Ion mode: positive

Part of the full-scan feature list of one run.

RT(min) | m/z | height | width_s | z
3.32 | 110.020 | 7.1e0 | 7 | -
3.32 | 111.992 | 5.3e0 | 5 | -
3.32 | 153.016 | 5.1e0 | 5 | -
3.33 | 149.955 | 5.1e0 | 5 | -
3.34 | 261.157 | 2.7e1 | 3 | -
3.34 | 112.016 | 7.1e0 | 5 | -
3.36 | 209.157 | 1.1e1 | 2 | -
3.36 | 114.977 | 8.1e0 | 4 | -
3.37 | 263.152 | 1.5e1 | 3 | -
3.37 | 115.970 | 1.2e1 | 4 | -
3.37 | 112.021 | 9.0e0 | 9 | -
3.37 | 114.100 | 4.1e0 | 4 | -
3.39 | 190.053 | 3.3e1 | 3 | -
3.39 | 100.514 | 8.1e0 | 5 | -
3.40 | 139.027 | 5.1e0 | 5 | -
3.41 | 568.113 | 9.1e0 | 2 | -
3.41 | 202.962 | 7.1e0 | 4 | -
3.41 | 153.956 | 4.1e0 | 6 | -
3.42 | 107.072 | 6.1e0 | 3 | -
3.42 | 110.021 | 9.1e0 | 4 | -
3.43 | 143.964 | 6.1e0 | 4 | -
3.45 | 102.096 | 2.7e1 | 7 | -
3.45 | 147.051 | 1.9e1 | 3 | -
3.46 | 788.236 | 2.2e1 | 3 | -
3.46 | 107.077 | 5.1e0 | 6 | -
3.47 | 131.975 | 4.4e0 | 9 | -
3.48 | 102.016 | 6.1e0 | 5 | -
3.50 | 149.955 | 7.1e0 | 5 | -
3.50 | 126.955 | 4.4e0 | 4 | -
3.52 | 186.962 | 2.2e1 | 8 | -
3.52 | 140.954 | 3.4e0 | 4 | -
3.53 | 111.025 | 2.3e1 | 4 | -
3.53 | 149.037 | 7.1e0 | 4 | -
3.55 | 334.047 | 3.5e1 | 4 | -
3.55 | 155.003 | 2.8e1 | 7 | -
3.55 | 743.215 | 9.1e0 | 3 | -
3.56 | 102.093 | 2.9e1 | 8 | -
3.58 | 100.512 | 7.2e0 | 11 | -
3.61 | 327.209 | 1.8e1 | 4 | -
3.61 | 694.107 | 1.6e1 | 3 | -
3.61 | 675.093 | 5.1e0 | 3 | -
3.61 | 107.071 | 4.1e0 | 4 | -
3.62 | 128.956 | 3.5e1 | 10 | -
3.62 | 184.969 | 4.1e0 | 5 | -
3.62 | 121.134 | 3.2e0 | 5 | -
3.64 | 153.127 | 4.1e0 | 3 | -
3.64 | 130.166 | 1.4e1 | 3 | -
3.67 | 450.117 | 2.3e1 | 3 | -
3.67 | 406.193 | 6.1e0 | 3 | -
3.68 | 186.962 | 2.3e1 | 4 | -
3.68 | 452.192 | 5.3e0 | 3 | -
3.68 | 143.041 | 4.1e0 | 4 | -
3.69 | 110.025 | 1.1e1 | 6 | -
3.69 | 114.985 | 8.8e0 | 3 | -
3.70 | 102.097 | 2.7e1 | 7 | -
3.70 | 111.022 | 2.6e1 | 25 | -
3.70 | 147.050 | 6.3e0 | 3 | -
3.70 | 139.031 | 5.1e0 | 9 | -
3.70 | 203.021 | 4.1e0 | 5 | -
3.71 | 401.164 | 3.5e1 | 2 | -
3.71 | 437.190 | 1.3e1 | 2 | -
3.72 | 128.956 | 3.7e1 | 7 | 1
3.72 | 201.018 | 1.8e1 | 10 | -
3.72 | 221.063 | 5.1e0 | 3 | -
3.73 | 111.989 | 1.8e1 | 4 | -
3.75 | 169.985 | 9.1e0 | 4 | -
3.75 | 201.013 | 2.5e1 | 9 | -
3.76 | 420.263 | 1.0e1 | 4 | -
3.76 | 107.071 | 3.7e0 | 3 | -
3.77 | 186.967 | 2.4e1 | 5 | -
3.77 | 115.970 | 9.9e0 | 9 | -
3.77 | 145.931 | 9.1e0 | 7 | -
3.77 | 130.013 | 5.2e0 | 4 | -
3.78 | 155.010 | 3.2e1 | 7 | -
3.78 | 110.020 | 1.4e1 | 3 | -
3.79 | 102.096 | 2.7e1 | 34 | -
3.79 | 111.026 | 2.7e1 | 3 | -
3.79 | 171.994 | 6.1e0 | 5 | -
3.80 | 185.991 | 1.6e1 | 3 | -
3.81 | 608.120 | 1.9e1 | 3 | -
3.82 | 128.954 | 2.8e1 | 10 | -
3.83 | 406.174 | 2.6e1 | 7 | -
3.83 | 184.972 | 5.1e0 | 5 | -
3.84 | 111.022 | 2.9e1 | 7 | -
3.84 | 159.966 | 6.1e0 | 5 | -
3.85 | 409.198 | 3.5e1 | 3 | -
3.86 | 680.083 | 2.0e1 | 3 | -
3.86 | 608.626 | 1.8e1 | 2 | -
3.87 | 604.159 | 7.1e0 | 4 | -
3.88 | 100.510 | 9.1e0 | 3 | -
3.89 | 619.085 | 2.3e1 | 4 | -
3.92 | 1229.238 | 1.5e1 | 4 | -
3.92 | 757.203 | 1.4e1 | 3 | -
3.92 | 112.017 | 1.3e1 | 6 | -
3.92 | 710.077 | 1.2e1 | 3 | -
3.92 | 209.158 | 3.9e1 | 3 | -
3.92 | 611.736 | 2.7e1 | 3 | -
3.92 | 332.548 | 8.1e0 | 3 | -
3.93 | 447.101 | 3.6e1 | 4 | -
3.93 | 333.049 | 3.4e1 | 3 | 2
3.93 | 669.093 | 1.5e1 | 5 | -
3.94 | 545.043 | 2.9e1 | 4 | -
3.94 | 546.070 | 1.6e1 | 3 | -
3.94 | 773.206 | 1.1e1 | 4 | -
3.95 | 515.153 | 3.7e1 | 4 | -
3.95 | 787.195 | 1.0e1 | 3 | -
3.95 | 169.989 | 9.8e0 | 5 | -
3.97 | 727.195 | 1.7e1 | 3 | -
3.98 | 117.967 | 6.1e0 | 5 | -
3.99 | 115.972 | 1.2e1 | 12 | -
4.00 | 114.972 | 7.9e0 | 5 | -
4.01 | 155.008 | 3.6e1 | 4 | -
4.01 | 111.024 | 3.0e1 | 10 | -
4.04 | 113.019 | 4.9e0 | 3 | -
4.05 | 201.014 | 1.7e1 | 4 | -
4.05 | 143.965 | 8.1e0 | 4 | -
4.05 | 127.083 | 6.1e0 | 3 | -
4.06 | 142.969 | 1.2e1 | 6 | -
4.07 | 547.157 | 3.5e1 | 3 | -
4.07 | 185.995 | 1.3e1 | 5 | -
4.08 | 788.244 | 1.5e1 | 3 | -
4.09 | 787.226 | 3.0e1 | 4 | -
4.09 | 436.022 | 2.7e1 | 4 | -
4.09 | 435.028 | 1.2e1 | 3 | -
4.12 | 433.105 | 9.2e0 | 3 | -
4.12 | 102.013 | 4.1e0 | 5 | -
4.14 | 186.959 | 2.2e1 | 6 | -
4.14 | 137.982 | 6.1e0 | 4 | -
4.14 | 169.983 | 9.1e0 | 3 | -
4.14 | 957.149 | 8.1e0 | 4 | -
4.18 | 587.137 | 3.3e1 | 4 | -
4.19 | 181.060 | 3.9e1 | 3 | -
4.19 | 142.967 | 7.1e0 | 5 | -
4.20 | 337.078 | 4.1e0 | 5 | -
4.21 | 155.005 | 3.7e1 | 7 | -
4.21 | 596.186 | 3.1e1 | 3 | -
4.21 | 142.967 | 7.1e0 | 5 | -
4.22 | 110.022 | 1.3e1 | 10 | -
4.22 | 114.973 | 6.4e0 | 7 | -
4.23 | 112.961 | 7.1e0 | 4 | -
4.24 | 117.941 | 9.8e0 | 3 | -
4.25 | 611.179 | 2.9e1 | 3 | -
4.25 | 201.018 | 1.8e1 | 3 | -
4.25 | 112.019 | 1.5e1 | 8 | -
4.26 | 237.201 | 3.6e1 | 4 | -
4.26 | 159.971 | 1.1e1 | 3 | -
4.26 | 245.019 | 4.1e0 | 3 | -
4.27 | 117.963 | 4.3e0 | 8 | -
4.28 | 1837.414 | 3.1e1 | 4 | -
4.28 | 1211.338 | 2.4e1 | 3 | -
4.28 | 619.137 | 1.3e1 | 4 | -
4.30 | 325.048 | 2.7e1 | 3 | -
4.30 | 528.046 | 1.3e1 | 3 | -
4.31 | 530.070 | 9.1e0 | 5 | -
4.32 | 102.098 | 2.1e1 | 5 | -
4.33 | 110.026 | 1.0e1 | 6 | -
4.33 | 169.982 | 7.1e0 | 10 | -
4.34 | 111.023 | 3.8e1 | 7 | -
4.34 | 130.972 | 3.4e1 | 25 | -
4.34 | 155.003 | 3.0e1 | 4 | -
4.34 | 482.228 | 2.0e1 | 2 | -
4.35 | 186.964 | 1.9e1 | 4 | -
4.35 | 111.987 | 1.6e1 | 4 | -
4.35 | 612.168 | 7.1e0 | 5 | -
4.37 | 143.966 | 1.0e1 | 4 | -
4.37 | 149.962 | 6.1e0 | 4 | -
4.38 | 472.026 | 1.2e1 | 3 | -
4.39 | 147.050 | 2.0e1 | 3 | -
4.39 | 126.965 | 4.1e0 | 6 | -
4.41 | 623.135 | 1.9e1 | 4 | -
4.42 | 624.170 | 2.8e1 | 4 | -
4.42 | 840.139 | 2.6e1 | 4 | -
4.42 | 801.207 | 2.6e1 | 4 | -
4.42 | 102.094 | 2.4e1 | 5 | -
4.42 | 663.140 | 2.3e1 | 4 | -
4.42 | 802.198 | 1.5e1 | 4 | -
4.42 | 421.070 | 1.3e1 | 3 | -
4.42 | 156.970 | 6.9e0 | 3 | -
4.43 | 841.145 | 3.6e1 | 4 | -
4.43 | 340.055 | 2.5e1 | 4 | 2
4.43 | 657.175 | 2.1e1 | 3 | -
4.43 | 678.598 | 2.0e1 | 3 | -
4.43 | 107.079 | 5.1e0 | 4 | -
4.43 | 102.019 | 5.1e0 | 5 | -
4.47 | 100.511 | 8.1e0 | 13 | -
4.49 | 115.974 | 1.6e1 | 3 | -
4.49 | 112.968 | 7.7e0 | 3 | -
4.50 | 737.079 | 2.3e1 | 4 | -
4.50 | 771.235 | 1.8e1 | 3 | -
4.51 | 111.522 | 6.1e0 | 3 | -
4.52 | 577.165 | 1.2e1 | 4 | -
4.52 | 182.986 | 1.9e1 | 8 | -
4.52 | 654.166 | 1.5e1 | 3 | -
4.52 | 515.245 | 7.4e0 | 3 | -
4.52 | 102.020 | 4.1e0 | 5 | -
4.53 | 155.008 | 3.3e1 | 3 | -
4.54 | 186.966 | 3.0e1 | 6 | -
4.54 | 201.121 | 7.1e0 | 2 | -
4.55 | 130.973 | 3.6e1 | 12 | -
4.55 | 597.181 | 1.3e1 | 3 | -
4.55 | 777.127 | 6.1e0 | 4 | -
4.56 | 110.026 | 1.0e1 | 5 | -
4.57 | 141.004 | 5.7e0 | 6 | -
4.59 | 111.025 | 2.9e1 | 9 | -
4.59 | 158.020 | 5.1e0 | 4 | -
4.59 | 113.011 | 5.1e0 | 3 | -
4.59 | 145.970 | 4.1e0 | 3 | -
4.60 | 102.096 | 2.9e1 | 16 | -
4.60 | 788.217 | 2.2e1 | 3 | -
4.62 | 155.004 | 3.6e1 | 5 | -
4.62 | 117.962 | 7.1e0 | 4 | -
4.63 | 130.970 | 3.1e1 | 7 | -
4.63 | 155.007 | 2.9e1 | 5 | -
4.64 | 128.954 | 3.3e1 | 4 | -
4.64 | 543.198 | 1.1e1 | 4 | -
4.65 | 593.153 | 2.9e1 | 4 | -
4.66 | 625.180 | 3.1e1 | 3 | -
4.68 | 110.023 | 1.6e1 | 18 | -
4.68 | 111.991 | 1.5e1 | 5 | -
4.69 | 388.169 | 4.1e0 | 5 | -
4.70 | 595.184 | 2.9e1 | 4 | -
4.71 | 596.165 | 1.0e1 | 4 | -
4.71 | 117.946 | 7.1e0 | 6 | -
4.71 | 851.259 | 4.1e0 | 4 | -
4.74 | 102.096 | 3.1e1 | 14 | -
4.74 | 450.126 | 4.1e1 | 5 | -
4.74 | 112.022 | 2.1e1 | 6 | -
4.74 | 182.988 | 1.9e1 | 3 | -
4.74 | 100.512 | 1.3e1 | 6 | -
4.74 | 626.190 | 1.2e1 | 3 | -
4.74 | 107.074 | 6.1e0 | 4 | -
4.74 | 171.997 | 4.9e0 | 4 | -
4.77 | 625.181 | 1.8e1 | 4 | -
4.77 | 156.976 | 8.9e0 | 4 | -
4.78 | 479.125 | 3.1e1 | 4 | -
4.78 | 112.016 | 1.2e1 | 5 | -
4.79 | 112.517 | 4.1e0 | 3 | -
4.80 | 115.970 | 1.4e1 | 7 | -
4.80 | 143.958 | 6.1e0 | 5 | -
4.81 | 578.163 | 7.1e0 | 5 | -
4.82 | 207.069 | 3.5e1 | 3 | -
4.82 | 577.170 | 1.8e1 | 3 | -
4.83 | 595.176 | 2.0e1 | 6 | -
4.83 | 758.034 | 1.1e1 | 5 | -
4.83 | 149.031 | 5.1e0 | 6 | -
4.83 | 759.360 | 3.0e0 | 5 | -
4.85 | 679.109 | 1.7e1 | 4 | -
4.85 | 855.144 | 4.2e1 | 3 | -
4.85 | 107.075 | 5.1e0 | 3 | -
4.86 | 1594.359 | 2.9e1 | 4 | -
4.86 | 1263.336 | 2.8e1 | 2 | -
4.86 | 745.229 | 2.2e1 | 4 | -
4.86 | 833.213 | 1.9e1 | 4 | -
4.86 | 763.195 | 1.5e1 | 5 | -
4.86 | 546.061 | 5.1e0 | 4 | -
4.87 | 813.191 | 2.8e1 | 3 | -
4.87 | 1595.327 | 2.5e1 | 5 | -
4.87 | 1541.452 | 2.2e1 | 3 | -
4.87 | 1511.418 | 2.1e1 | 3 | -
4.88 | 648.089 | 4.1e1 | 3 | 1
4.88 | 798.177 | 2.4e1 | 4 | 2
4.88 | 785.208 | 1.8e1 | 5 | -
4.88 | 333.091 | 1.4e1 | 4 | -
4.88 | 111.521 | 3.0e0 | 4 | -
4.89 | 413.076 | 3.0e1 | 5 | -
4.89 | 626.210 | 8.1e0 | 5 | -
4.89 | 102.015 | 5.6e0 | 5 | -
4.90 | 825.622 | 1.1e1 | 2 | -
4.90 | 624.287 | 6.1e0 | 4 | -
4.91 | 112.018 | 1.9e1 | 11 | -
4.91 | 139.994 | 7.1e0 | 5 | -
4.92 | 347.088 | 2.7e1 | 3 | -
4.92 | 110.024 | 1.6e1 | 4 | -
4.92 | 102.021 | 5.4e0 | 8 | -
4.95 | 201.016 | 2.5e1 | 6 | -
4.95 | 139.969 | 1.3e1 | 3 | -
4.95 | 696.490 | 6.8e0 | 5 | -
4.96 | 579.172 | 1.1e1 | 4 | -
4.96 | 207.076 | 1.0e1 | 4 | -
4.99 | 186.967 | 2.8e1 | 9 | -
5.01 | 130.974 | 3.2e1 | 6 | -
5.01 | 672.212 | 1.5e1 | 3 | -
5.01 | 546.128 | 9.1e0 | 3 | -
5.02 | 112.962 | 1.4e1 | 6 | -
5.02 | 241.888 | 8.1e0 | 5 | -
5.02 | 111.524 | 6.1e0 | 4 | -
5.03 | 100.513 | 1.6e1 | 9 | -
5.03 | 209.161 | 9.1e0 | 4 | -
5.04 | 569.327 | 1.7e1 | 3 | -
5.04 | 493.153 | 1.5e1 | 4 | -
5.04 | 130.011 | 6.1e0 | 3 | -
5.05 | 111.529 | 6.1e0 | 5 | -
5.05 | 159.972 | 6.1e0 | 5 | -
5.06 | 155.006 | 3.6e1 | 7 | -
5.06 | 331.086 | 1.2e1 | 4 | -
5.06 | 110.526 | 3.0e0 | 4 | -
5.07 | 185.991 | 1.7e1 | 4 | -
5.08 | 142.966 | 1.1e1 | 5 | -
5.08 | 117.946 | 5.1e0 | 3 | -
5.09 | 156.972 | 7.1e0 | 5 | -
5.09 | 348.093 | 6.1e0 | 9 | -
5.09 | 110.526 | 3.0e0 | 4 | -
5.10 | 111.990 | 2.0e1 | 4 | -
5.10 | 594.285 | 1.9e1 | 4 | -
5.11 | 114.973 | 1.0e1 | 4 | -
5.12 | 570.294 | 4.1e0 | 4 | -
5.12 | 201.011 | 2.4e1 | 7 | -
5.12 | 596.190 | 1.4e1 | 4 | -
5.13 | 112.963 | 7.8e0 | 4 | -
5.14 | 552.260 | 1.4e1 | 4 | -
5.14 | 358.277 | 7.1e0 | 4 | -
5.15 | 802.236 | 3.3e1 | 5 | -
5.17 | 177.054 | 4.1e0 | 4 | -
5.18 | 182.985 | 2.7e1 | 4 | -
5.18 | 110.019 | 1.7e1 | 5 | -
5.18 | 130.973 | 4.1e1 | 11 | -
5.20 | 159.972 | 1.0e1 | 4 | -
5.21 | 145.973 | 3.9e0 | 3 | -
5.22 | 149.953 | 7.1e0 | 3 | -
5.22 | 171.164 | 5.1e0 | 4 | -
5.23 | 186.959 | 2.2e1 | 5 | -
5.23 | 105.040 | 1.3e1 | 5 | -
5.23 | 117.943 | 7.1e0 | 4 | -
5.23 | 128.960 | 3.6e1 | 5 | -
5.23 | 105.036 | 2.1e1 | 4 | -
5.25 | 891.192 | 3.2e1 | 4 | -
5.25 | 100.014 | 6.1e0 | 4 | -
5.26 | 115.967 | 1.4e1 | 5 | -
5.26 | 117.962 | 6.1e0 | 6 | -
5.27 | 149.032 | 1.2e1 | 4 | -
5.27 | 611.189 | 8.6e0 | 3 | -
5.28 | 332.091 | 1.5e1 | 4 | -
5.28 | 159.977 | 1.0e1 | 6 | -
5.29 | 591.070 | 1.2e1 | 2 | -
5.29 | 525.136 | 4.1e1 | 3 | -
5.29 | 1531.313 | 2.7e1 | 3 | -
5.29 | 515.127 | 1.1e1 | 8 | -
5.30 | 169.982 | 1.1e1 | 3 | -
5.30 | 143.969 | 1.1e1 | 5 | -
5.30 | 956.261 | 1.0e1 | 3 | -
5.30 | 541.112 | 7.1e0 | 4 | -
5.30 | 577.074 | 4.1e0 | 3 | -
5.32 | 171.991 | 1.0e1 | 3 | -
5.34 | 846.231 | 2.1e1 | 3 | -
5.34 | 209.157 | 1.3e1 | 3 | -
5.35 | 155.006 | 3.9e1 | 14 | -
5.35 | 133.104 | 2.9e1 | 3 | -
5.35 | 117.969 | 5.3e0 | 6 | -
5.36 | 158.008 | 1.3e1 | 5 | -
5.36 | 169.987 | 1.2e1 | 5 | -
5.37 | 130.971 | 3.2e1 | 6 | -
5.37 | 100.513 | 1.4e1 | 5 | -
5.39 | 107.074 | 1.0e1 | 5 | -
5.40 | 102.094 | 2.5e1 | 6 | -
5.40 | 112.518 | 4.1e0 | 6 | -
5.41 | 131.970 | 4.1e0 | 4 | -
5.42 | 147.969 | 5.1e0 | 4 | -
5.43 | 112.961 | 1.1e1 | 3 | -
5.43 | 112.518 | 4.1e0 | 6 | -
5.44 | 186.963 | 2.7e1 | 12 | -
5.44 | 236.950 | 1.1e1 | 4 | -
5.44 | 149.960 | 1.1e1 | 4 | -
5.44 | 653.193 | 4.1e0 | 3 | -
5.45 | 145.937 | 1.6e1 | 4 | -
5.45 | 155.003 | 3.8e1 | 9 | -
5.45 | 719.231 | 2.9e1 | 5 | -
5.45 | 201.014 | 2.0e1 | 3 | -
5.45 | 100.512 | 1.5e1 | 15 | -
5.45 | 144.988 | 4.1e0 | 6 | -
5.46 | 128.959 | 4.1e1 | 10 | -
5.46 | 112.020 | 2.7e1 | 18 | -
5.46 | 102.130 | 4.1e0 | 3 | -
5.47 | 110.022 | 1.7e1 | 30 | -
5.47 | 140.959 | 7.1e0 | 2 | -
5.47 | 107.079 | 5.1e0 | 3 | -
5.49 | 625.207 | 5.1e0 | 5 | -
5.50 | 102.097 | 2.7e1 | 5 | -
5.50 | 744.222 | 3.4e1 | 4 | -
5.50 | 655.174 | 7.1e0 | 3 | -
5.50 | 197.162 | 5.4e0 | 4 | -
5.51 | 331.090 | 3.6e1 | 3 | -
5.51 | 130.970 | 3.5e1 | 6 | -
5.51 | 186.958 | 2.2e1 | 5 | -
5.51 | 241.895 | 1.3e1 | 5 | -
5.51 | 130.010 | 6.1e0 | 3 | -
5.52 | 771.220 | 1.7e1 | 7 | -
5.52 | 143.959 | 5.1e0 | 4 | -
5.52 | 101.508 | 5.1e0 | 5 | -
5.52 | 223.983 | 4.1e0 | 4 | -
5.52 | 101.014 | 3.0e0 | 4 | -
5.53 | 110.024 | 1.9e1 | 4 | -
5.53 | 158.006 | 1.5e1 | 4 | -
5.53 | 714.231 | 1.1e1 | 3 | -
5.54 | 491.122 | 1.1e1 | 4 | -
5.54 | 102.013 | 5.1e0 | 6 | -
5.56 | 112.023 | 2.1e1 | 7 | -
5.56 | 625.171 | 5.1e0 | 5 | -
5.56 | 107.075 | 5.1e0 | 5 | -
5.56 | 179.068 | 4.1e0 | 5 | -
5.57 | 236.181 | 9.1e0 | 4 | -
